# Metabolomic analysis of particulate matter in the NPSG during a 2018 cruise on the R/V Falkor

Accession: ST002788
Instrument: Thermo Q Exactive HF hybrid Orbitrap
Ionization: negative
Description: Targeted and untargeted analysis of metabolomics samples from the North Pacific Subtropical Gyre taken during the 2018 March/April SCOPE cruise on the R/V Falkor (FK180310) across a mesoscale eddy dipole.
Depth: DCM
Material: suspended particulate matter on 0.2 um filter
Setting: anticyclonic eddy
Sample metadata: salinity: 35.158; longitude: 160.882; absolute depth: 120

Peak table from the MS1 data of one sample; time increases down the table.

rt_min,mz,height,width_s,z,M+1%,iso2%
5.88,311.169,1.0e5,16,-,-,-
5.88,117.091,8.7e4,8,-,-,-
5.88,239.106,6.9e4,6,-,-,-
5.90,65.013,4.2e5,6,-,-,-
5.90,68.013,3.5e5,6,-,-,-
5.90,65.997,2.5e5,6,-,-,-
5.90,160.051,9.5e4,8,-,-,-
5.91,111.019,1.4e5,8,-,-,-
5.91,84.008,1.3e5,56,-,-,-
5.93,151.062,1.5e5,24,-,-,-
5.93,61.010,1.4e5,5,-,-,-
5.93,331.140,1.2e5,12,-,-,-
5.94,278.133,1.8e5,91,-,-,-
5.94,203.056,1.3e5,42,-,-,-
5.94,319.140,1.2e5,17,-,-,-
5.94,560.876,9.9e4,16,-,-,-
5.94,111.044,8.4e4,11,-,-,-
5.96,227.092,1.5e5,82,-,-,-
5.97,275.114,2.8e5,69,-,-,-
5.99,150.055,8.4e4,28,-,-,-
6.00,124.990,5.1e5,28,-,-,-
6.03,92.024,5.2e5,5,-,-,-
6.03,65.997,3.8e5,5,-,-,-
6.03,136.051,2.6e5,12,-,-,-
6.03,147.067,2.1e5,5,-,-,-
6.03,98.024,2.1e5,35,-,-,-
6.03,114.019,2.0e5,22,-,-,-
6.03,60.979,1.6e5,22,-,-,-
6.03,186.078,1.5e5,19,-,-,-
6.03,111.019,9.7e4,5,-,-,-
6.03,393.213,9.1e4,15,-,-,-
6.05,172.976,9.5e4,9,-,-,-
6.06,135.944,3.0e5,113,-,-,-
6.06,61.027,2.6e5,32,-,-,-
6.06,122.966,1.1e5,22,-,-,-
6.06,293.125,1.1e5,8,-,-,-
6.06,145.086,7.6e4,10,-,-,-
6.08,61.008,1.6e5,32,-,-,-
6.09,127.075,1.3e5,13,-,-,-
6.09,290.133,1.2e5,8,-,-,-
6.09,261.135,1.2e5,13,-,-,-
6.09,125.060,1.0e5,10,-,-,-
6.09,260.122,9.2e4,9,-,-,-
6.11,128.034,4.4e5,21,-,-,-
6.11,373.187,1.3e5,29,-,-,-
6.11,403.198,9.8e4,6,-,-,-
6.12,60.870,4.0e5,11,-,-,-
6.12,227.337,2.0e5,31,-,-,-
6.12,80.916,1.3e5,34,-,-,-
6.12,134.981,9.5e4,6,-,-,-
6.14,126.997,6.8e5,30,-,-,-
6.14,161.081,5.1e5,299,-,-,-
6.14,100.039,1.1e5,9,-,-,-
6.14,433.244,6.8e4,5,-,-,-
6.15,157.086,1.5e5,30,-,-,-
6.15,311.169,7.1e4,5,-,-,-
6.17,105.045,5.5e5,4,-,-,-
6.17,120.056,3.8e5,9,-,-,-
6.17,121.040,1.5e5,12,-,-,-
6.17,122.035,1.5e5,6,-,-,-
6.17,111.044,1.0e5,14,-,-,-
6.17,285.135,8.9e4,4,-,-,-
6.19,114.935,5.7e5,32,-,-,-
6.20,243.087,1.8e5,51,-,-,-
6.20,63.999,1.3e5,7,-,-,-
6.20,136.039,9.4e4,9,-,-,-
6.20,157.015,8.7e4,13,-,-,-
6.22,215.165,1.0e5,10,-,-,-
6.23,118.040,2.9e5,5,-,-,-
6.23,131.035,2.6e5,17,-,-,-
6.23,60.974,1.3e5,12,-,-,-
6.25,60.870,5.3e5,11,-,-,-
6.25,80.011,1.5e5,78,-,-,-
6.25,137.940,1.4e5,24,-,-,-
6.25,238.949,1.2e5,10,-,-,-
6.26,124.998,1.3e5,6,-,-,-
6.28,60.967,5.6e5,20,-,-,-
6.28,129.055,4.5e5,165,-,-,-
6.28,136.076,2.0e5,69,-,-,-
6.28,95.024,1.4e5,14,-,-,-
6.28,293.125,1.2e5,8,-,-,-
6.28,203.056,9.6e4,9,-,-,-
6.29,345.156,1.2e5,11,-,-,-
6.29,123.044,9.4e4,7,-,-,-
6.31,261.098,1.3e5,33,-,-,-
6.31,301.166,1.2e5,12,-,-,-
6.32,287.114,1.6e5,11,-,-,-
6.32,285.135,1.4e5,15,-,-,-
6.34,331.140,1.1e5,22,-,-,-
6.35,61.017,2.0e5,12,-,-,-
6.37,293.176,1.8e5,209,-,-,-
6.38,117.055,1.3e5,92,-,-,-
6.38,287.150,1.0e5,15,-,-,-
6.38,359.172,8.6e4,9,-,-,-
6.38,407.192,8.1e4,7,-,-,-
6.40,157.086,1.0e5,7,-,-,-
6.43,119.034,1.2e5,7,-,-,-
6.44,82.029,4.7e5,15,-,-,-
6.44,272.883,1.1e5,13,-,-,-
6.44,74.024,9.6e4,11,-,-,-
6.46,97.065,3.0e5,123,-,-,-
6.46,117.928,2.1e5,27,-,-,-
6.46,172.976,1.3e5,22,-,-,-
6.46,83.049,1.3e5,5,-,-,-
6.46,124.998,1.1e5,16,-,-,-
6.47,227.340,1.8e5,35,-,-,-
6.47,117.091,7.8e4,7,-,-,-
6.49,172.957,4.3e5,112,-,-,-
6.49,311.169,1.3e5,21,-,-,-
6.49,125.035,9.7e4,14,-,-,-
6.51,61.027,2.2e5,10,-,-,-
6.51,261.135,1.1e5,17,-,-,-
6.51,203.056,1.1e5,14,-,-,-
6.51,349.188,9.3e4,13,-,-,-
6.52,60.967,6.6e5,6,-,-,-
6.52,130.040,6.0e5,5,-,-,-
6.52,118.040,5.9e5,7,-,-,-
6.52,105.045,5.6e5,7,-,-,-
6.52,120.056,5.6e5,5,-,-,-
6.52,131.035,5.2e5,11,-,-,-
6.52,134.035,4.4e5,6,-,-,-
6.52,148.051,4.4e5,7,-,-,-
6.52,157.051,4.0e5,8,-,-,-
6.52,175.061,3.7e5,7,-,-,-
6.52,121.051,3.6e5,13,-,-,-
6.52,147.066,2.8e5,7,-,-,-
6.52,189.077,2.7e5,14,-,-,-
6.52,162.066,2.5e5,9,-,-,-
6.52,146.071,1.7e5,13,-,-,-
6.52,191.092,1.6e5,47,-,-,-
6.52,137.035,1.4e5,26,-,-,-
6.54,60.974,1.7e5,8,-,-,-
6.54,134.071,1.4e5,16,-,-,-
6.55,127.039,3.3e5,102,-,-,-
6.55,287.114,1.4e5,8,-,-,-
6.55,245.139,1.2e5,13,-,-,-
6.57,173.045,6.2e5,169,-,-,-
6.57,82.040,5.0e5,5,-,-,-
6.57,68.013,4.8e5,16,-,-,-
6.57,81.045,4.1e5,7,-,-,-
6.57,136.051,3.6e5,13,-,-,-
6.57,163.062,3.2e5,14,-,-,-
6.57,122.035,2.9e5,13,-,-,-
6.57,124.051,2.8e5,7,-,-,-
6.57,305.124,1.5e5,35,-,-,-
6.57,200.173,8.3e4,8,-,-,-
6.58,61.009,1.8e5,32,-,-,-
6.58,375.203,1.1e5,7,-,-,-
6.58,133.984,1.1e5,6,-,-,-
6.60,217.072,1.8e5,25,-,-,-
6.60,389.183,1.1e5,8,-,-,-
6.60,329.161,8.6e4,11,-,-,-
6.61,111.019,1.2e5,44,-,-,-
6.61,373.187,9.0e4,6,-,-,-
6.63,133.015,2.2e5,12,-,-,-
6.63,195.905,1.6e5,47,-,-,-
6.63,151.039,1.3e5,16,-,-,-
6.64,172.023,1.3e5,15,-,-,-
6.64,331.140,1.2e5,9,-,-,-
6.64,125.060,1.1e5,15,-,-,-
6.64,136.012,1.0e5,6,-,-,-
6.66,60.870,5.4e5,17,-,-,-
6.66,61.027,2.7e5,30,-,-,-
6.66,275.150,1.5e5,16,-,-,-
6.66,134.981,1.4e5,16,-,-,-
6.66,127.075,1.0e5,9,-,-,-
6.69,190.022,1.2e5,16,-,-,-
6.70,201.113,1.3e5,15,-,-,-
6.73,161.045,3.7e5,41,-,-,-
6.73,133.051,3.0e5,15,-,-,-
6.73,60.974,1.8e5,15,-,-,-
6.73,146.071,1.8e5,18,-,-,-
6.73,133.040,1.1e5,7,-,-,-
6.75,123.901,1.4e5,74,-,-,-
6.75,261.098,1.2e5,26,-,-,-
6.76,61.005,1.9e5,8,-,-,-
6.76,168.004,1.8e5,36,-,-,-
6.76,285.135,1.6e5,12,-,-,-
6.76,213.073,1.3e5,5,-,-,-
6.76,345.156,1.2e5,13,-,-,-
6.78,249.098,1.4e5,47,-,-,-
6.78,146.035,1.1e5,8,-,-,-
6.78,199.097,1.1e5,10,-,-,-
6.79,120.056,4.6e5,12,-,-,-
6.79,118.040,4.6e5,9,-,-,-
6.79,121.051,4.0e5,11,-,-,-
6.79,148.051,4.0e5,21,-,-,-
6.79,171.067,3.8e5,10,-,-,-
6.79,105.045,3.6e5,13,-,-,-
6.79,157.051,3.4e5,6,-,-,-
6.79,186.078,2.6e5,19,-,-,-
6.79,173.082,2.4e5,24,-,-,-
6.79,144.056,2.0e5,6,-,-,-
6.79,90.009,1.8e5,10,-,-,-
6.79,113.060,1.7e5,69,-,-,-
6.79,172.976,1.4e5,8,-,-,-
6.79,375.203,1.2e5,11,-,-,-
6.79,83.049,1.2e5,23,-,-,-
6.79,123.044,9.2e4,15,-,-,-
6.81,124.051,1.9e5,25,-,-,-
6.81,84.008,1.6e5,37,-,-,-
6.81,134.981,1.4e5,7,-,-,-
6.81,275.150,1.4e5,17,-,-,-
6.81,93.008,1.2e5,15,-,-,-
6.81,96.056,1.2e5,17,-,-,-
6.82,165.019,2.0e5,42,-,-,-
6.82,60.974,1.6e5,14,-,-,-
6.82,195.905,1.1e5,5,-,-,-
6.82,287.114,1.0e5,19,-,-,-
6.82,203.056,9.5e4,14,-,-,-
6.84,110.035,2.0e5,25,-,-,-
6.84,243.087,1.5e5,21,-,-,-
6.84,191.056,7.3e4,9,-,-,-
6.85,201.077,3.3e5,40,-,-,-
6.85,299.114,1.0e5,4,-,-,-
6.87,111.055,2.4e5,10,-,-,-
6.87,263.114,2.3e5,60,-,-,-
6.87,95.024,1.3e5,19,-,-,-
6.87,101.023,1.3e5,22,-,-,-
6.89,247.082,1.4e5,59,-,-,-
6.90,114.935,4.5e5,6,-,-,-
6.90,241.108,1.5e5,22,-,-,-
6.90,190.974,1.1e5,14,-,-,-
6.90,227.129,1.0e5,14,-,-,-
6.90,329.161,9.4e4,6,-,-,-
6.92,61.027,2.6e5,10,-,-,-
6.92,98.024,1.8e5,26,-,-,-
6.92,114.019,1.5e5,16,-,-,-
6.92,151.025,1.1e5,7,-,-,-
6.92,293.124,9.1e4,7,-,-,-
6.93,60.978,2.2e5,34,-,-,-
6.93,163.062,2.1e5,7,-,-,-
6.93,172.976,1.4e5,11,-,-,-
6.95,137.940,1.2e5,21,-,-,-
6.95,117.055,1.2e5,17,-,-,-
6.96,201.113,1.3e5,6,-,-,-
6.98,154.946,2.2e5,57,-,-,-
6.98,134.960,1.9e5,97,-,-,-
6.98,391.198,1.2e5,5,-,-,-
6.99,75.008,2.0e5,25,-,-,-
6.99,99.019,1.2e5,18,-,-,-
6.99,102.055,1.2e5,5,-,-,-
6.99,261.098,1.1e5,9,-,-,-
7.01,133.984,1.3e5,25,-,-,-
7.01,293.176,1.2e5,10,-,-,-
7.01,199.097,1.1e5,6,-,-,-
7.01,213.073,1.0e5,11,-,-,-
7.01,122.060,1.0e5,11,-,-,-
7.02,227.332,1.3e5,8,-,-,-
7.02,243.087,8.3e4,6,-,-,-
7.04,83.049,1.2e5,5,-,-,-
7.04,215.129,9.7e4,6,-,-,-
7.05,132.983,4.7e5,28,-,-,-
7.05,61.036,2.6e5,103,-,-,-
7.05,124.121,1.7e5,16,-,-,-
7.05,103.039,1.6e5,51,-,-,-
7.05,134.981,1.3e5,8,-,-,-
7.05,111.044,1.2e5,14,-,-,-
7.05,315.145,1.1e5,6,-,-,-
7.07,131.035,5.5e5,5,-,-,-
7.07,118.040,5.0e5,5,-,-,-
7.07,120.056,4.6e5,5,-,-,-
7.07,130.040,3.9e5,5,-,-,-
7.08,61.017,6.0e5,10,-,-,-
7.08,301.129,1.4e5,12,-,-,-
7.08,119.034,1.1e5,19,-,-,-
7.08,560.875,1.0e5,7,-,-,-
7.11,61.027,2.9e5,39,-,-,-
7.13,114.935,4.8e5,52,-,-,-
7.13,247.119,1.5e5,4,-,-,-
7.13,60.979,1.4e5,9,-,-,-
7.13,305.125,9.2e4,6,-,-,-
7.17,129.055,4.1e5,45,-,-,-
7.17,302.683,1.2e5,9,-,-,-
7.19,201.113,1.5e5,8,-,-,-
7.19,101.023,1.2e5,8,-,-,-
7.21,81.045,2.7e5,15,-,-,-
7.21,124.051,1.8e5,9,-,-,-
7.22,105.045,5.6e5,8,-,-,-
7.22,134.035,4.4e5,11,-,-,-
7.22,130.040,4.1e5,9,-,-,-
7.22,122.035,2.6e5,7,-,-,-
7.22,186.078,2.4e5,8,-,-,-
7.22,146.071,1.8e5,9,-,-,-
7.22,119.024,1.6e5,6,-,-,-
7.22,137.035,1.1e5,6,-,-,-
7.22,218.896,1.1e5,6,-,-,-
7.24,217.072,1.0e5,8,-,-,-
7.24,164.046,9.6e4,5,-,-,-
7.25,65.013,4.1e5,7,-,-,-
7.25,95.024,2.1e5,5,-,-,-
7.25,304.681,1.8e5,45,-,-,-
7.25,96.056,1.8e5,7,-,-,-
7.25,125.035,1.3e5,5,-,-,-
7.27,120.056,6.2e5,8,-,-,-
7.27,179.844,2.2e5,12,-,-,-
7.27,181.842,1.9e5,13,-,-,-
7.27,101.034,1.3e5,45,-,-,-
7.27,213.073,1.0e5,8,-,-,-
7.28,131.035,5.6e5,8,-,-,-
7.28,157.051,4.8e5,5,-,-,-
7.28,148.051,4.3e5,12,-,-,-
7.28,118.040,4.3e5,9,-,-,-
7.28,133.051,3.6e5,9,-,-,-
7.28,150.066,3.2e5,10,-,-,-
7.28,147.067,2.8e5,12,-,-,-
7.28,110.035,2.3e5,15,-,-,-
7.28,198.078,1.6e5,9,-,-,-
7.31,137.940,1.4e5,20,-,-,-
7.33,60.974,1.6e5,15,-,-,-
7.34,335.172,1.3e5,19,-,-,-
7.36,332.860,2.4e5,21,-,-,-
7.36,267.736,2.3e5,32,-,-,-
7.36,61.010,2.1e5,47,-,-,-
7.36,227.337,2.0e5,5,-,-,-
7.37,261.742,2.7e5,22,-,-,-
7.37,302.682,1.8e5,23,-,-,-
7.37,374.869,1.7e5,6,-,-,-
7.39,330.862,2.6e5,17,-,-,-
7.39,291.145,1.7e5,7,-,-,-
7.40,76.990,4.9e5,81,-,-,-
7.40,224.763,4.8e5,25,-,-,-
7.40,390.822,3.5e5,31,-,-,-
7.40,394.818,2.9e5,7,-,-,-
7.40,358.856,1.5e5,19,-,-,-
7.42,392.820,5.1e5,29,-,-,-
7.43,265.737,6.5e5,28,-,-,-
7.43,169.849,3.5e5,37,-,-,-
7.43,268.732,2.7e5,27,-,-,-
7.43,78.931,1.3e5,21,-,-,-
7.43,221.895,1.3e5,21,-,-,-
7.43,322.727,1.2e5,17,-,-,-
7.43,235.119,1.1e5,28,-,-,-
7.45,61.017,6.5e5,25,-,-,-
7.45,249.970,2.8e5,12,-,-,-
7.45,245.103,1.8e5,11,-,-,-
7.45,103.039,1.3e5,23,-,-,-
7.45,136.909,1.1e5,10,-,-,-
7.47,82.040,6.7e5,5,-,-,-
7.47,92.024,5.8e5,10,-,-,-
7.47,68.013,5.4e5,10,-,-,-
7.47,82.029,4.8e5,14,-,-,-
7.47,111.055,4.6e5,5,-,-,-
7.47,163.062,4.5e5,9,-,-,-
7.47,81.045,4.4e5,8,-,-,-
7.47,86.024,3.5e5,17,-,-,-
7.47,65.997,3.4e5,16,-,-,-
7.47,124.051,2.9e5,8,-,-,-
7.47,125.035,2.7e5,6,-,-,-
7.47,107.024,2.6e5,25,-,-,-
7.47,227.335,2.3e5,71,-,-,-
7.47,95.024,2.2e5,13,-,-,-
7.47,93.008,2.1e5,10,-,-,-
7.47,98.024,1.9e5,15,-,-,-
7.47,200.823,1.8e5,36,-,-,-
7.47,114.018,1.6e5,16,-,-,-
7.48,299.685,3.6e5,39,-,-,-
7.48,60.957,3.1e5,32,-,-,-
7.48,89.023,1.9e5,10,-,-,-
7.48,376.867,1.9e5,14,-,-,-
7.48,75.008,1.8e5,13,-,-,-
7.48,258.814,1.6e5,16,-,-,-
7.48,115.039,1.5e5,17,-,-,-
7.50,167.851,2.7e5,37,-,-,-
7.50,374.869,1.7e5,6,-,-,-
7.50,80.902,1.3e5,8,-,-,-
7.50,296.688,1.3e5,10,-,-,-
7.51,120.056,6.3e5,4,-,-,-
7.51,130.040,5.8e5,5,-,-,-
7.51,105.045,5.1e5,10,-,-,-
7.51,118.040,4.9e5,6,-,-,-
7.51,131.035,4.8e5,9,-,-,-
7.51,110.035,3.4e5,9,-,-,-
7.51,96.056,2.3e5,6,-,-,-
7.51,181.842,1.7e5,16,-,-,-
7.51,307.678,1.6e5,36,-,-,-
7.51,198.078,1.6e5,9,-,-,-
7.54,263.739,6.8e5,28,-,-,-
7.54,256.236,1.6e5,28,-,-,-
7.54,121.028,1.5e5,28,-,-,-
7.54,271.119,1.5e5,11,-,-,-
7.57,171.138,1.4e5,28,-,-,-
7.57,275.114,1.4e5,10,-,-,-
7.59,339.904,1.5e5,5,-,-,-
7.59,333.156,1.2e5,6,-,-,-
7.62,60.967,7.0e5,20,-,-,-
7.62,90.970,4.1e5,56,-,-,-
7.63,129.091,1.6e5,33,-,-,-
7.63,241.108,1.1e5,9,-,-,-
7.63,229.108,1.0e5,4,-,-,-
7.65,157.051,6.6e5,5,-,-,-
7.65,65.013,6.2e5,5,-,-,-
7.65,163.062,6.2e5,4,-,-,-
7.65,171.067,6.0e5,6,-,-,-
7.65,148.051,6.0e5,4,-,-,-
7.65,134.035,5.9e5,4,-,-,-
7.65,130.040,5.9e5,6,-,-,-
7.65,105.045,5.7e5,6,-,-,-
7.65,131.035,5.7e5,6,-,-,-
7.65,121.051,5.4e5,5,-,-,-
